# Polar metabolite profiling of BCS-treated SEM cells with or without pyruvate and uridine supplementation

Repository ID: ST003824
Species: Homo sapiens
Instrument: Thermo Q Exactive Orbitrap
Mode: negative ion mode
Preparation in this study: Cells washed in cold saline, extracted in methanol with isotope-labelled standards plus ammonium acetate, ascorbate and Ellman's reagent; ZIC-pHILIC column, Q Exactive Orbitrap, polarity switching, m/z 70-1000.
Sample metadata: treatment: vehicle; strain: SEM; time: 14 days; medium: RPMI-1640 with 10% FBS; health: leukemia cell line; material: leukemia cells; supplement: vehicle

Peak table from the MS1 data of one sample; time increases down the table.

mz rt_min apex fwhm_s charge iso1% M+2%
199.098 7.01 7.2e4 23 - - -
181.012 7.01 6.3e4 15 - - -
210.034 7.01 5.5e4 17 - - -
116.080 7.01 5.4e4 6 - - -
265.163 7.01 5.4e4 5 - - -
201.025 7.04 4.8e5 21 - - -
163.025 7.04 4.4e5 12 - - -
124.988 7.04 8.9e4 36 - - -
175.013 7.04 7.9e4 18 - - -
103.004 7.04 7.0e4 35 - - -
355.052 7.06 3.9e5 7 1 12 -
337.041 7.06 1.2e5 8 - - -
320.062 7.06 8.6e5 6 1 12 -
302.052 7.06 6.6e5 6 1 13 -
174.992 7.06 5.6e4 18 - - -
123.999 7.09 9.2e5 6 - - -
189.004 7.09 4.6e5 47 - - -
555.003 7.09 2.1e5 5 - - -
201.113 7.09 1.4e5 13 - - -
351.960 7.09 1.4e5 7 - - -
319.078 7.09 1.2e5 6 - - -
338.072 7.09 1.2e5 6 - - -
342.983 7.09 1.1e5 6 - - -
442.968 7.09 7.2e4 6 - - -
402.946 7.09 7.0e4 9 - - -
187.061 7.09 7.0e4 9 - - -
134.025 7.09 6.7e4 6 - - -
256.093 7.09 6.2e4 3 - - -
172.142 7.09 5.6e4 12 - - -
367.050 7.09 5.3e4 6 - - -
323.062 7.11 4.6e5 12 - - -
291.008 7.11 3.8e5 9 - - -
468.965 7.11 6.5e4 6 - - -
119.035 7.11 1.1e6 9 - - -
730.992 7.11 1.1e6 6 1 27 23
177.040 7.11 5.7e5 80 1 12 -
378.988 7.11 4.8e5 9 - - -
386.972 7.11 4.7e5 8 1 17 9
557.019 7.11 3.5e5 9 - - -
233.155 7.11 3.3e5 151 - - -
381.969 7.11 2.6e5 7 - - -
744.988 7.11 2.6e5 7 - - -
249.061 7.11 2.2e5 10 - - -
774.959 7.11 2.1e5 7 - - -
595.976 7.11 2.0e5 6 - - -
153.992 7.11 1.9e5 6 - - -
340.991 7.11 1.7e5 4 - - -
207.051 7.11 1.6e5 53 - - -
768.948 7.11 1.5e5 6 - - -
134.049 7.11 1.2e5 9 - - -
163.061 7.11 1.1e5 7 - - -
100.004 7.11 9.3e4 26 - - -
229.958 7.11 9.2e4 7 - - -
244.007 7.11 9.1e4 8 - - -
291.036 7.11 7.9e4 10 - - -
205.035 7.11 7.8e4 30 - - -
505.002 7.11 7.3e4 9 - - -
173.045 7.11 7.2e4 6 - - -
111.020 7.11 7.1e4 38 - - -
651.091 7.11 6.7e4 6 - - -
247.046 7.11 5.6e4 9 - - -
533.984 7.13 1.0e5 9 - - -
389.015 7.13 9.4e4 7 - - -
273.025 7.13 6.7e4 4 - - -
583.014 7.13 5.4e4 4 - - -
122.085 7.14 1.0e6 6 - - -
142.015 7.14 3.5e5 10 - - -
203.020 7.14 3.1e5 9 - - -
122.007 7.14 2.7e5 9 - - -
782.949 7.14 2.7e5 7 - - -
91.249 7.14 2.4e5 9 - - -
113.035 7.14 2.3e5 7 - - -
187.025 7.14 1.9e5 9 - - -
760.967 7.14 1.6e5 4 - - -
333.046 7.14 1.5e5 7 - - -
124.991 7.14 1.4e5 6 - - -
126.020 7.14 1.2e5 10 - - -
564.009 7.14 1.2e5 4 - - -
427.054 7.14 1.2e5 7 - - -
153.990 7.14 1.2e5 7 - - -
231.051 7.14 1.1e5 8 - - -
154.996 7.14 9.8e4 10 - - -
344.041 7.14 9.0e4 7 - - -
289.056 7.14 7.9e4 5 - - -
576.080 7.14 7.4e4 9 - - -
122.995 7.14 7.1e4 6 - - -
156.001 7.14 6.3e4 17 - - -
361.022 7.14 5.8e4 7 - - -
257.239 7.14 5.7e4 3 - - -
557.985 7.14 5.7e4 4 - - -
409.043 7.16 9.7e5 18 1 13 5
593.959 7.16 6.8e5 9 1 30 -
565.005 7.16 5.3e5 6 1 30 15
363.039 7.16 2.1e5 6 - - -
319.048 7.16 2.0e5 6 - - -
368.983 7.16 1.9e5 9 1 24 -
288.975 7.16 1.2e5 6 - - -
275.040 7.16 1.0e5 9 - - -
493.063 7.16 7.2e4 7 - - -
518.962 7.16 1.2e6 8 1 21 13
